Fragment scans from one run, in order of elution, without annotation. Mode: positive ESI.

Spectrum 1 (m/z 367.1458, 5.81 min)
223.1336 : 183,
225.1523 : 284,
243.1643 : 526,
259.1558 : 168,
262.1749 : 170,
279.1802 : 209,
287.1891 : 484,
305.2006 : 484,
365.1407 : 155,
367.1474 : 999

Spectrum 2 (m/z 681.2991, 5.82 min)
221.1425 : 182,
250.1479 : 162,
303.1708 : 188,
321.1668 : 155,
385.1544 : 229,
425.1480 : 144,
517.2768 : 187,
599.3604 : 217,
679.4272 : 177,
681.2955 : 999

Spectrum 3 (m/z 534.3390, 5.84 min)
209.0938 : 428,
217.2051 : 485,
274.9190 : 550,
347.2240 : 428,
398.8650 : 374,
498.8111 : 370,
531.3303 : 755,
531.3727 : 582,
531.8538 : 640,
534.3319 : 999

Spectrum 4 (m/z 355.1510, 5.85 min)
109.1053 : 148,
133.1017 : 135,
181.1141 : 157,
217.1554 : 111,
267.1736 : 140,
275.1983 : 128,
296.3008 : 229,
340.3922 : 143,
352.1360 : 169,
355.1483 : 999

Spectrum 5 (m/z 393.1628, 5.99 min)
261.1710 : 553,
279.1783 : 442,
297.2346 : 962,
313.1988 : 620,
331.2167 : 999,
332.0426 : 364,
340.6841 : 416,
351.0217 : 390,
377.1843 : 598,
393.1616 : 821

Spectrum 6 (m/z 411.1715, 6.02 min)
225.1569 : 164,
243.1637 : 316,
263.1949 : 115,
287.1877 : 224,
288.1914 : 165,
313.2061 : 128,
331.2152 : 564,
393.1713 : 185,
394.1621 : 132,
411.1701 : 999

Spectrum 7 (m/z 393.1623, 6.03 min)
123.1173 : 651,
125.0934 : 880,
147.0417 : 802,
201.1277 : 717,
218.1007 : 762,
223.0059 : 782,
261.1732 : 999,
305.1906 : 973,
369.1922 : 730,
371.1776 : 808

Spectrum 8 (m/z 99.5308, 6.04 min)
79.0184 : 999,
88.0214 : 505,
97.0303 : 637

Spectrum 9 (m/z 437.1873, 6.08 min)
223.1340 : 81,
243.1605 : 172,
261.1751 : 101,
287.1898 : 111,
331.2190 : 217,
357.2343 : 138,
375.2399 : 399,
419.1815 : 164,
421.2293 : 125,
437.1890 : 999

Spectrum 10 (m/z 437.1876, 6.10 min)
225.1543 : 110,
243.1617 : 281,
261.1741 : 128,
287.1891 : 123,
331.2149 : 194,
341.2675 : 130,
357.2414 : 125,
375.2430 : 421,
419.1779 : 194,
437.1882 : 999

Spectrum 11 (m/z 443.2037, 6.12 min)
177.1207 : 28,
339.2500 : 35,
363.2601 : 31,
363.3069 : 146,
365.1459 : 35,
373.8810 : 26,
419.1802 : 51,
437.1921 : 37,
441.2198 : 37,
443.2080 : 999

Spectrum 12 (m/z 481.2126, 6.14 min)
225.1514 : 71,
241.1473 : 106,
243.1652 : 118,
261.1721 : 116,
331.2102 : 129,
357.2245 : 53,
375.2432 : 92,
401.2703 : 72,
419.2669 : 212,
481.2171 : 999

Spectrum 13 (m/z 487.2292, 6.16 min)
227.2050 : 16,
228.0983 : 18,
296.1048 : 15,
319.2221 : 20,
367.2796 : 62,
383.2739 : 26,
407.2752 : 56,
485.1934 : 27,
485.3336 : 23,
487.2308 : 999

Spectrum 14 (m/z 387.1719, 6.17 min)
143.1089 : 46,
172.9431 : 86,
172.9949 : 49,
190.9525 : 101,
333.1367 : 72,
343.1455 : 46,
351.1461 : 64,
369.1624 : 999,
370.1699 : 144,
387.1692 : 452

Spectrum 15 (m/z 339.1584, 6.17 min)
142.9394 : 106,
220.1716 : 57,
259.0385 : 71,
259.0882 : 41,
296.2915 : 110,
309.0321 : 52,
320.2862 : 12,
337.1026 : 99,
337.2876 : 57,
339.1542 : 999

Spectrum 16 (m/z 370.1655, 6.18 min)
85.0996 : 251,
154.9356 : 596,
172.9452 : 243,
190.9508 : 999,
208.9693 : 499,
223.0940 : 196,
333.2628 : 190,
351.1543 : 511,
360.9062 : 256,
362.8838 : 215

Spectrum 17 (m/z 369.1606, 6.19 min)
136.9187 : 183,
154.9201 : 100,
172.9440 : 266,
190.9515 : 436,
201.2055 : 96,
252.1644 : 105,
349.1807 : 144,
351.1544 : 216,
356.1894 : 96,
369.1617 : 999

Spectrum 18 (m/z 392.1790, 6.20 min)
113.1320 : 395,
210.8889 : 388,
367.1870 : 304,
369.1588 : 999,
370.1620 : 380,
371.1723 : 307,
375.2378 : 446,
385.2464 : 424,
387.1706 : 904,
390.2317 : 344

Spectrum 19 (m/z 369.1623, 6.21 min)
154.9290 : 118,
172.9387 : 257,
199.1409 : 129,
219.0155 : 172,
222.0950 : 251,
294.6846 : 125,
321.1352 : 133,
351.1558 : 126,
360.9012 : 241,
369.1604 : 999

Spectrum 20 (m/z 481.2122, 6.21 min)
225.1523 : 267,
241.1511 : 130,
287.1982 : 119,
331.2204 : 186,
401.2541 : 215,
419.2631 : 150,
419.2895 : 108,
454.7889 : 97,
479.3073 : 132,
481.2148 : 999

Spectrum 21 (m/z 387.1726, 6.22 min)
95.0479 : 106,
136.9230 : 95,
154.9312 : 89,
208.9695 : 145,
212.0652 : 91,
285.1749 : 118,
367.2570 : 102,
369.1613 : 999,
371.8790 : 103,
387.1702 : 572

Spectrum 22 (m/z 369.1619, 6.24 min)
124.1201 : 273,
151.0753 : 293,
157.0840 : 245,
172.9435 : 266,
204.9044 : 361,
205.1956 : 245,
241.0370 : 256,
339.6891 : 293,
353.2385 : 327,
369.1570 : 999

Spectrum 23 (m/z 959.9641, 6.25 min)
148.9914 : 292,
415.2790 : 298,
487.2763 : 351,
525.2400 : 427,
721.5005 : 356,
738.2898 : 292,
752.7763 : 354,
846.8397 : 345,
955.2494 : 298,
959.9657 : 999

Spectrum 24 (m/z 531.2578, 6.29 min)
121.0713 : 49,
127.0749 : 43,
177.1082 : 46,
339.9801 : 45,
399.3647 : 44,
451.3603 : 115,
498.5013 : 77,
507.5072 : 78,
529.3391 : 78,
531.2557 : 999

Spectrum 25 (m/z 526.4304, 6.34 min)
131.1056 : 445,
149.1205 : 208,
276.2370 : 212,
331.1872 : 206,
419.8300 : 238,
427.3274 : 204,
437.8770 : 218,
486.7010 : 216,
509.4033 : 999,
510.4117 : 659

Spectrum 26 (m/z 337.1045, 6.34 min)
163.0822 : 100,
180.9966 : 137,
193.0826 : 153,
245.2266 : 197,
315.9040 : 294,
321.1156 : 166,
325.0456 : 102,
328.1142 : 141,
335.2170 : 145,
337.1057 : 999

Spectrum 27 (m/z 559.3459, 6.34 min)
166.0958 : 649,
303.1635 : 687,
353.2357 : 859,
371.2329 : 834,
397.2084 : 821,
397.2352 : 999,
401.8376 : 585,
416.2425 : 732,
476.3474 : 656,
550.9613 : 840

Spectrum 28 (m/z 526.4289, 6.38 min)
103.0740 : 210,
131.1082 : 347,
132.1137 : 158,
203.1649 : 196,
227.2023 : 157,
275.2201 : 244,
509.4058 : 999,
511.4228 : 139,
514.7775 : 111,
526.4269 : 370

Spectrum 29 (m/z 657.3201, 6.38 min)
290.2804 : 89,
357.2335 : 107,
403.6996 : 99,
561.3993 : 939,
562.3974 : 164,
577.3611 : 130,
654.4448 : 153,
655.4366 : 103,
655.4736 : 87,
657.3206 : 999

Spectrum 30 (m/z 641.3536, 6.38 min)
169.1166 : 68,
253.2160 : 139,
274.1814 : 70,
356.2543 : 104,
441.0123 : 78,
561.3994 : 999,
562.4045 : 241,
616.2958 : 77,
639.3221 : 104,
639.4216 : 96

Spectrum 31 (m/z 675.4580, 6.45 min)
111.1197 : 87,
127.1107 : 81,
177.1132 : 86,
227.1981 : 106,
411.2085 : 100,
476.8093 : 103,
643.8832 : 83,
651.0382 : 91,
673.3647 : 81,
675.4647 : 999

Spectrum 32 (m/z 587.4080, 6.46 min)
85.1001 : 78,
117.0892 : 79,
184.1100 : 60,
227.1946 : 64,
301.2690 : 94,
313.1362 : 66,
564.3124 : 68,
584.3444 : 71,
585.3277 : 84,
587.4152 : 999

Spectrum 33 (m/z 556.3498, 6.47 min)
133.0856 : 44,
177.1118 : 57,
213.2201 : 38,
227.2013 : 49,
289.1624 : 33,
331.1705 : 48,
553.8705 : 48,
554.3291 : 71,
554.3650 : 61,
556.3528 : 999

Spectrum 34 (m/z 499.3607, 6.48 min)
89.0599 : 139,
114.1370 : 104,
134.0857 : 125,
217.1010 : 117,
221.1391 : 95,
257.2459 : 104,
377.2191 : 117,
419.2144 : 109,
497.3068 : 102,
499.3596 : 999

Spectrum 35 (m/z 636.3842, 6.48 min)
177.1299 : 167,
223.1313 : 173,
227.1982 : 235,
259.1498 : 202,
268.0742 : 154,
298.9716 : 154,
633.4161 : 294,
633.9118 : 202,
634.4258 : 268,
636.3873 : 999

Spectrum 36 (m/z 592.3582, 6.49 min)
103.0744 : 51,
133.0807 : 50,
183.1779 : 50,
227.2017 : 424,
228.2051 : 98,
547.3475 : 39,
589.3467 : 141,
589.8789 : 180,
590.3769 : 75,
592.3575 : 999

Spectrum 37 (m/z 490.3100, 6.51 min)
89.0633 : 76,
133.0887 : 169,
177.1099 : 71,
227.2003 : 73,
487.2932 : 93,
487.3163 : 93,
487.7996 : 148,
487.8368 : 103,
488.3040 : 144,
490.3112 : 999

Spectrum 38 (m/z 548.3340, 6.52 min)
103.0736 : 54,
183.1765 : 44,
227.2008 : 744,
228.2058 : 174,
417.2626 : 30,
545.3511 : 107,
545.8346 : 160,
546.3602 : 157,
548.3346 : 999

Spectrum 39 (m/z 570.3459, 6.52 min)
159.0641 : 82,
173.1290 : 79,
227.2005 : 648,
228.1984 : 143,
256.2422 : 82,
283.2562 : 122,
359.2381 : 75,
567.8618 : 134,
568.3583 : 148,
570.3522 : 999

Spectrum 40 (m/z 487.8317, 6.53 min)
85.1018 : 705,
159.0803 : 633,
203.1786 : 760,
213.1225 : 727,
280.9325 : 599,
310.9181 : 621,
469.4762 : 566,
479.3194 : 999,
485.1556 : 577,
485.3339 : 699

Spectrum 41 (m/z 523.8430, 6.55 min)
183.1720 : 54,
225.1066 : 41,
227.2006 : 999,
228.2057 : 173

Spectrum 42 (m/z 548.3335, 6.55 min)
149.1316 : 164,
227.2006 : 488,
255.0905 : 156,
326.2085 : 147,
343.1788 : 147,
463.2965 : 141,
545.3015 : 199,
545.3707 : 999,
546.3655 : 698,
548.3303 : 398

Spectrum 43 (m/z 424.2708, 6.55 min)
133.0865 : 176,
208.0941 : 114,
213.0858 : 94,
239.1488 : 618,
240.1481 : 94,
283.1849 : 104,
312.1343 : 108,
372.2014 : 99,
421.7664 : 226,
424.2716 : 999

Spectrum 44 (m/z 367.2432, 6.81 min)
106.0981 : 69,
167.1035 : 58,
232.0584 : 46,
257.0628 : 56,
272.1662 : 57,
292.1469 : 44,
338.9144 : 58,
356.1447 : 53,
365.1436 : 54,
367.2474 : 999

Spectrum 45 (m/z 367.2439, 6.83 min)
106.0838 : 106,
121.1024 : 88,
201.1529 : 120,
208.2154 : 123,
298.1638 : 101,
332.8735 : 97,
337.2137 : 95,
358.7160 : 133,
365.1962 : 147,
367.2491 : 999

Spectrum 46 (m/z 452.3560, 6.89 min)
227.1994 : 999,
228.2023 : 143,
452.3578 : 250

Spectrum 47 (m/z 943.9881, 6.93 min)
255.1217 : 96,
281.1194 : 116,
319.1546 : 156,
553.1021 : 84,
632.3830 : 81,
734.0211 : 81,
786.9252 : 98,
930.5259 : 87,
941.6901 : 90,
943.9910 : 999

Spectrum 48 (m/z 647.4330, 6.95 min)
157.1059 : 14,
215.0592 : 15,
226.1453 : 15,
323.2757 : 15,
548.2955 : 15,
591.3485 : 14,
609.4512 : 14,
627.4135 : 15,
632.7812 : 18,
647.4341 : 999

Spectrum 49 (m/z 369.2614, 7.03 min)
139.0884 : 65,
142.9406 : 84,
235.1568 : 49,
268.2624 : 60,
303.1107 : 57,
311.1457 : 57,
324.1793 : 65,
324.2957 : 54,
324.3235 : 103,
369.2599 : 999

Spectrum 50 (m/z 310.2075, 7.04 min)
174.0890 : 93,
201.1160 : 114,
202.1211 : 93,
213.0837 : 99,
216.1073 : 95,
237.1394 : 140,
273.1366 : 169,
274.0130 : 108,
274.1963 : 110,
310.2043 : 999

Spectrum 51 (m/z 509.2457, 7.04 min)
253.1858 : 103,
254.1872 : 93,
289.2109 : 210,
315.2240 : 96,
341.2240 : 82,
359.2486 : 112,
429.2837 : 208,
498.4931 : 140,
507.4939 : 155,
509.2482 : 999

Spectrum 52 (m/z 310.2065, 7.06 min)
101.0623 : 50,
137.0748 : 66,
188.1034 : 70,
223.0839 : 53,
237.1445 : 93,
259.1196 : 95,
274.1848 : 304,
274.6978 : 67,
291.8942 : 58,
310.2066 : 999

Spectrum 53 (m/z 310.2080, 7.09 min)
209.1373 : 93,
237.1073 : 63,
237.1493 : 74,
238.1485 : 111,
268.2661 : 56,
273.1470 : 47,
274.1760 : 85,
291.1387 : 50,
303.1267 : 50,
310.2076 : 999

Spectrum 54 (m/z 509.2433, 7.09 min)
163.1106 : 82,
166.0894 : 112,
253.1840 : 171,
270.2509 : 126,
271.1987 : 100,
287.1842 : 117,
310.2069 : 110,
377.2692 : 85,
447.3055 : 212,
509.2452 : 999

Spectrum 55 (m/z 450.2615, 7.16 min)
141.1631 : 29,
177.1143 : 36,
181.1942 : 26,
232.1315 : 28,
254.1326 : 32,
280.0639 : 26,
413.2781 : 28,
427.3053 : 32,
448.2446 : 35,
450.2606 : 999

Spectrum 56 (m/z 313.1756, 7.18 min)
134.9981 : 43,
171.1141 : 12,
173.1315 : 88,
249.1155 : 75,
249.1531 : 43,
261.1531 : 62,
273.1270 : 64,
283.7663 : 48,
311.1855 : 122,
313.1773 : 999

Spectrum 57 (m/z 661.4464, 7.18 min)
283.2626 : 9,
357.7797 : 10,
482.2928 : 8,
574.8774 : 10,
584.4858 : 11,
658.4136 : 10,
658.4686 : 9,
659.4425 : 11,
659.4752 : 13,
661.4486 : 999

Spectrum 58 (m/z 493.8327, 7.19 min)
163.0679 : 93,
255.2321 : 999,
256.2334 : 363,
271.1576 : 91,
283.2652 : 108,
379.1918 : 80,
463.2379 : 98,
480.3906 : 101,
491.3451 : 89,
493.8334 : 143

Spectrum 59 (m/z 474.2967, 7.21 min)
147.1029 : 155,
180.1028 : 64,
211.2003 : 107,
255.2321 : 668,
256.2368 : 78,
283.2614 : 74,
349.2156 : 59,
471.7840 : 62,
472.3328 : 89,
474.2974 : 999

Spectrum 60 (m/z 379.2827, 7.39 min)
125.0295 : 112,
234.7904 : 170,
253.1368 : 102,
295.1552 : 168,
333.8481 : 191,
341.2455 : 91,
345.2252 : 125,
376.2116 : 155,
377.2581 : 102,
379.2772 : 999

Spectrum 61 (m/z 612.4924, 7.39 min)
145.1212 : 68,
255.2315 : 999,
256.2338 : 144,
595.4796 : 106,
596.5015 : 42

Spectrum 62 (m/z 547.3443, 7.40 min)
97.0643 : 341,
283.2638 : 253,
379.9241 : 329,
420.2911 : 311,
443.9114 : 272,
463.2259 : 272,
515.3494 : 281,
537.0320 : 317,
544.4075 : 356,
547.3478 : 999

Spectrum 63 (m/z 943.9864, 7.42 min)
301.0952 : 117,
309.2830 : 135,
333.1414 : 117,
518.3236 : 96,
519.2462 : 99,
939.6076 : 160,
940.6307 : 391,
941.6173 : 148,
941.6570 : 117,
943.9996 : 999

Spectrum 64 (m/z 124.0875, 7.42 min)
123.0650 : 52,
123.0918 : 120,
124.0348 : 161,
124.0863 : 999

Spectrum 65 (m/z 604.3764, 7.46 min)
83.0483 : 80,
177.1135 : 80,
199.0770 : 79,
203.1147 : 81,
240.1837 : 77,
309.2759 : 249,
310.2813 : 64,
320.2280 : 79,
601.8882 : 73,
604.3839 : 999

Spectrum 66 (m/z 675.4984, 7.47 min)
175.1351 : 21,
179.1155 : 26,
209.1360 : 28,
334.9522 : 23,
507.2655 : 27,
631.9054 : 24,
641.1245 : 25,
672.5609 : 28,
673.5007 : 23,
675.4988 : 999

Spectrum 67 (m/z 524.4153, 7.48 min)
103.0762 : 59,
255.2311 : 999,
256.2340 : 189,
524.4156 : 718

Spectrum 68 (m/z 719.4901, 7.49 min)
177.1251 : 34,
181.0894 : 31,
554.2116 : 27,
564.6380 : 29,
639.1479 : 34,
655.0640 : 27,
716.4614 : 115,
716.9560 : 92,
717.4558 : 60,
719.4918 : 999

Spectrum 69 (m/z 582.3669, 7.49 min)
224.9978 : 132,
269.0930 : 134,
280.8221 : 138,
309.2814 : 324,
310.2851 : 141,
323.2495 : 135,
525.2794 : 130,
579.4216 : 147,
580.3782 : 306,
582.3701 : 999

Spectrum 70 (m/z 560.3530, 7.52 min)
99.0794 : 596,
133.0852 : 630,
283.1521 : 636,
309.2774 : 914,
310.9219 : 466,
317.2092 : 642,
355.0457 : 534,
373.2810 : 471,
547.9720 : 590,
560.3547 : 999

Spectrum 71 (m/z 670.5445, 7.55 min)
131.1068 : 265,
145.1225 : 108,
203.1636 : 202,
221.1730 : 91,
275.2229 : 141,
347.2795 : 160,
419.3350 : 114,
653.5197 : 698,
654.5250 : 360,
670.5444 : 999

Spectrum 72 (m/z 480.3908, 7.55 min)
99.0791 : 40,
205.0780 : 43,
255.2320 : 999,
256.2369 : 209,
369.8308 : 60,
421.2828 : 49,
443.3473 : 51,
480.3904 : 251

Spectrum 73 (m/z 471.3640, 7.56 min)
146.0598 : 98,
169.2027 : 77,
215.1764 : 71,
239.1016 : 72,
297.2922 : 62,
311.2843 : 103,
369.2748 : 70,
373.2841 : 87,
443.2308 : 80,
471.3650 : 999

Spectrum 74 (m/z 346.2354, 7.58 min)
201.0765 : 135,
219.0807 : 110,
245.1280 : 115,
274.1800 : 226,
277.3416 : 137,
299.1891 : 112,
301.2009 : 113,
310.2138 : 199,
310.7057 : 109,
346.2406 : 999

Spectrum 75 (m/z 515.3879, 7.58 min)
85.0626 : 130,
191.1888 : 164,
393.3151 : 178,
447.2498 : 165,
451.4860 : 135,
453.3503 : 239,
507.4889 : 165,
513.3138 : 135,
513.3576 : 268,
515.3877 : 999

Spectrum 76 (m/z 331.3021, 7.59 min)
153.1136 : 347,
175.1533 : 198,
256.9068 : 143,
258.8620 : 405,
280.1634 : 253,
295.2342 : 105,
313.2014 : 297,
313.3122 : 163,
314.2959 : 108,
331.3016 : 999

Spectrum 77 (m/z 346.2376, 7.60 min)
137.1362 : 129,
157.0867 : 119,
201.1041 : 127,
209.1291 : 120,
229.1480 : 145,
270.2512 : 129,
274.1832 : 111,
310.2079 : 470,
311.7280 : 109,
346.2347 : 999

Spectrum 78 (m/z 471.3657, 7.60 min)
179.1842 : 63,
192.9897 : 80,
233.0241 : 45,
279.1895 : 47,
331.2247 : 69,
425.2258 : 50,
452.3489 : 64,
455.1427 : 50,
469.3416 : 46,
471.3688 : 999

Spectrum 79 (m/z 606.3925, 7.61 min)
133.1092 : 55,
194.0536 : 54,
213.0572 : 55,
297.2727 : 93,
403.2261 : 58,
483.2761 : 82,
603.4343 : 153,
603.9223 : 67,
604.4185 : 123,
606.3929 : 999

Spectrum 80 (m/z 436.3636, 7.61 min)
186.1420 : 93,
203.0572 : 96,
255.2298 : 999,
283.8984 : 79,
353.3160 : 89,
371.2068 : 81,
372.1998 : 73,
393.7909 : 95,
399.3192 : 93,
417.3387 : 137

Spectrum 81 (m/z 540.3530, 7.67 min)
89.0588 : 72,
99.1130 : 41,
133.0819 : 33,
320.6881 : 32,
417.2357 : 61,
417.7404 : 38,
537.4394 : 33,
537.8288 : 34,
538.3445 : 46,
540.3530 : 999

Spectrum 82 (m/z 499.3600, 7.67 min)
218.9337 : 190,
221.1550 : 208,
302.8730 : 172,
330.0271 : 174,
403.2953 : 204,
413.2708 : 146,
447.6908 : 166,
496.3246 : 999,
496.8354 : 805,
497.3383 : 332

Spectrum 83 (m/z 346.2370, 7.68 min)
238.1466 : 203,
274.1689 : 147,
283.2648 : 420,
287.1105 : 120,
301.2052 : 162,
310.2085 : 152,
328.8840 : 143,
344.1891 : 135,
344.2968 : 178,
346.2398 : 999

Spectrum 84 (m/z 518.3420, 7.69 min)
85.0981 : 44,
90.0632 : 26,
133.0853 : 70,
232.1278 : 64,
283.2603 : 29,
395.2202 : 101,
395.7285 : 47,
516.3416 : 158,
516.3934 : 26,
518.3416 : 999

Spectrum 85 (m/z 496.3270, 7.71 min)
83.0555 : 36,
133.0894 : 73,
155.1764 : 36,
157.1270 : 51,
177.1118 : 64,
184.8875 : 38,
210.1133 : 47,
366.2864 : 40,
374.2093 : 61,
496.3277 : 999

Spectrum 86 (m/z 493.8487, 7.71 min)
97.0994 : 589,
113.1460 : 618,
159.1234 : 681,
163.1161 : 705,
248.9087 : 693,
350.0690 : 647,
362.2203 : 560,
373.2133 : 693,
373.7050 : 999,
491.2777 : 589

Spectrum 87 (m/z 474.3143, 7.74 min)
144.0737 : 95,
149.1317 : 58,
177.1072 : 67,
225.1494 : 63,
230.9571 : 62,
257.9610 : 86,
388.8789 : 82,
463.2523 : 64,
465.2563 : 73,
474.3170 : 999

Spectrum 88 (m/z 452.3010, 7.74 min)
99.1187 : 89,
133.0763 : 92,
177.1098 : 127,
221.1388 : 94,
437.2198 : 100,
449.2955 : 89,
449.7941 : 127,
450.2917 : 89,
450.7425 : 94,
452.3047 : 999

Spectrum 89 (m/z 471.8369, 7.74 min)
95.0888 : 659,
119.0854 : 619,
178.1257 : 591,
189.1685 : 625,
201.1795 : 999,
233.0995 : 591,
261.1857 : 612,
419.2175 : 605,
455.2917 : 598,
469.3639 : 836

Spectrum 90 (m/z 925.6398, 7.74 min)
229.9158 : 49,
565.9579 : 55,
677.9874 : 157,
678.9795 : 79,
789.9923 : 188,
922.0119 : 999,
923.0213 : 441,
924.0228 : 109,
925.6400 : 399

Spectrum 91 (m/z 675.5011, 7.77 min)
83.0823 : 33,
263.1637 : 28,
283.2615 : 26,
285.1935 : 24,
381.2863 : 30,
567.3017 : 24,
645.4544 : 116,
646.4576 : 26,
673.4873 : 550,
675.5005 : 999

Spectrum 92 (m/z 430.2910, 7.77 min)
89.0607 : 208,
162.0215 : 100,
225.1873 : 103,
232.1273 : 179,
285.0922 : 132,
327.2281 : 117,
383.3754 : 103,
427.7924 : 126,
428.3893 : 138,
430.2927 : 999

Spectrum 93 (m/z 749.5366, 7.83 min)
134.1053 : 10,
471.3546 : 10,
535.3018 : 10,
577.2409 : 8,
611.2420 : 8,
671.9236 : 10,
689.4902 : 15,
746.5994 : 21,
747.4491 : 9,
749.5386 : 999

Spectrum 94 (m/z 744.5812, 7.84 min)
165.0883 : 751,
175.1385 : 693,
225.2564 : 842,
227.2617 : 760,
299.1948 : 999,
355.2209 : 735,
426.3271 : 817,
461.3346 : 892,
462.7777 : 702,
603.5392 : 743

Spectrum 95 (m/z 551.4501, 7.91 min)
133.0876 : 566,
133.1092 : 138,
177.1104 : 206,
225.2607 : 289,
283.1670 : 210,
311.2978 : 707,
327.1989 : 999,
328.2097 : 203,
549.4919 : 155,
551.4524 : 477

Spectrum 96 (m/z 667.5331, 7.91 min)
145.1204 : 860,
163.1300 : 682,
217.1798 : 999,
235.1906 : 293,
236.1956 : 374,
289.2399 : 472,
307.2492 : 490,
361.3130 : 297,
433.3520 : 358,
667.5236 : 598

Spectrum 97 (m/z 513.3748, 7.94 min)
142.9334 : 155,
183.1351 : 201,
188.1484 : 207,
246.1394 : 210,
311.2862 : 199,
314.0156 : 193,
487.2193 : 273,
495.9789 : 171,
498.3839 : 276,
513.3750 : 999

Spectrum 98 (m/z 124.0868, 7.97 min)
83.0620 : 43,
124.0863 : 999

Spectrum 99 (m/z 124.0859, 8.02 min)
123.0889 : 118,
123.6941 : 11,
124.0569 : 38,
124.0866 : 999

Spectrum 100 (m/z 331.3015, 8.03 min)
131.0895 : 297,
189.9785 : 179,
239.0191 : 179,
254.8640 : 171,
284.8202 : 181,
293.2111 : 211,
296.2381 : 174,
306.8681 : 216,
311.3021 : 204,
331.3026 : 999

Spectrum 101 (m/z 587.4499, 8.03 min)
97.0627 : 77,
138.9846 : 80,
175.1270 : 66,
302.7966 : 66,
350.8186 : 62,
425.3512 : 66,
523.1592 : 72,
553.3707 : 61,
569.7633 : 75,
587.4553 : 999

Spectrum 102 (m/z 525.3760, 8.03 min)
157.1017 : 745,
160.0381 : 694,
184.8900 : 957,
241.2460 : 626,
272.9136 : 677,
338.2566 : 898,
339.1494 : 601,
418.3084 : 999,
482.7009 : 643,
486.7250 : 974

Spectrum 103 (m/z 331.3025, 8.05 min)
111.1148 : 829,
117.0726 : 799,
147.1041 : 779,
153.1087 : 999,
191.9176 : 959,
255.8980 : 849,
279.2260 : 619,
284.8117 : 989,
285.2599 : 929,
285.8282 : 699

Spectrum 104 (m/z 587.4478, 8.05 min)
105.0648 : 147,
129.0899 : 110,
151.1105 : 129,
218.1450 : 107,
243.1738 : 116,
247.1667 : 93,
257.1175 : 123,
309.2755 : 106,
345.8401 : 106,
587.4484 : 999

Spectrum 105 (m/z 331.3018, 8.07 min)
82.9446 : 257,
156.9859 : 228,
269.2716 : 254,
284.8146 : 212,
288.8586 : 268,
295.8749 : 217,
302.8239 : 228,
306.9105 : 244,
313.2902 : 313,
331.3055 : 999

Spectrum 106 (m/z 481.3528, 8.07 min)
99.0460 : 51,
167.1131 : 53,
171.0047 : 61,
209.1134 : 67,
229.1447 : 65,
235.1259 : 65,
341.1963 : 105,
362.8257 : 66,
479.3427 : 50,
481.3497 : 999

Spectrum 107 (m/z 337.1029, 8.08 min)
195.1761 : 161,
240.0045 : 125,
245.8926 : 156,
330.8836 : 118,
335.2129 : 113,
337.1067 : 999

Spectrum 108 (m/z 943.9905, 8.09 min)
159.1384 : 270,
366.2315 : 303,
385.2188 : 208,
385.2467 : 249,
420.1776 : 187,
675.4562 : 206,
747.5577 : 284,
748.5652 : 199,
934.0822 : 192,
944.0045 : 999

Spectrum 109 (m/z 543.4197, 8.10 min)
245.1056 : 137,
309.2728 : 80,
360.7746 : 85,
430.2743 : 105,
465.3607 : 94,
493.2520 : 99,
498.2431 : 83,
527.3970 : 130,
541.4191 : 133,
543.4236 : 999

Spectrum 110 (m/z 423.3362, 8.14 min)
109.1003 : 235,
240.1179 : 105,
267.0166 : 258,
333.2731 : 266,
387.1904 : 253,
403.2499 : 171,
421.2556 : 177,
423.3337 : 999

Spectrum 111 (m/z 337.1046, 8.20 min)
183.8794 : 272,
188.1040 : 221,
277.9779 : 213,
332.9817 : 56,
335.1835 : 213,
337.1034 : 999

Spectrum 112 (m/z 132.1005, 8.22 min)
86.0866 : 276,
99.9468 : 217,
111.0226 : 320,
115.9615 : 434,
118.9672 : 254,
132.0990 : 999

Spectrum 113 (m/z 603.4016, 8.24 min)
81.0356 : 104,
101.0571 : 102,
143.0728 : 115,
157.1210 : 159,
233.1718 : 149,
267.1856 : 122,
547.2545 : 109,
600.9374 : 116,
601.4408 : 451,
603.4064 : 999

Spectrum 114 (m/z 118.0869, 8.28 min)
115.9610 : 98,
118.0873 : 999

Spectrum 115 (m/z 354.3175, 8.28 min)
216.9214 : 374,
223.1770 : 230,
313.2963 : 543,
315.8137 : 248,
331.2939 : 947,
331.3188 : 552,
332.3085 : 287,
349.3240 : 478,
350.3117 : 330,
354.3204 : 999

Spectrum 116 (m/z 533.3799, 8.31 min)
127.0574 : 157,
165.0911 : 136,
211.1723 : 123,
229.1948 : 110,
251.1735 : 133,
271.2444 : 112,
277.1441 : 183,
379.2971 : 118,
464.7743 : 147,
533.3867 : 999

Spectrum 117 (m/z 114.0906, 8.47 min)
114.0707 : 110,
114.0910 : 999

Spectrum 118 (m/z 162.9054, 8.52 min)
153.9819 : 144,
162.9050 : 999

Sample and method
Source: Homo sapiens
MS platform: maXis
Study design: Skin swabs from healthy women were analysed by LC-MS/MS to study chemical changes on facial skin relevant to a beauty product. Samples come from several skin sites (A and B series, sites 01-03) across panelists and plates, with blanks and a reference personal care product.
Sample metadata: material: facial skin swab; clinical group: healthy; extract: ethanol-water 1:1; method: C18 reverse phase, ESI positive, maXis
Dataset: Shiseido skin samples
Tags: skin, beauty products
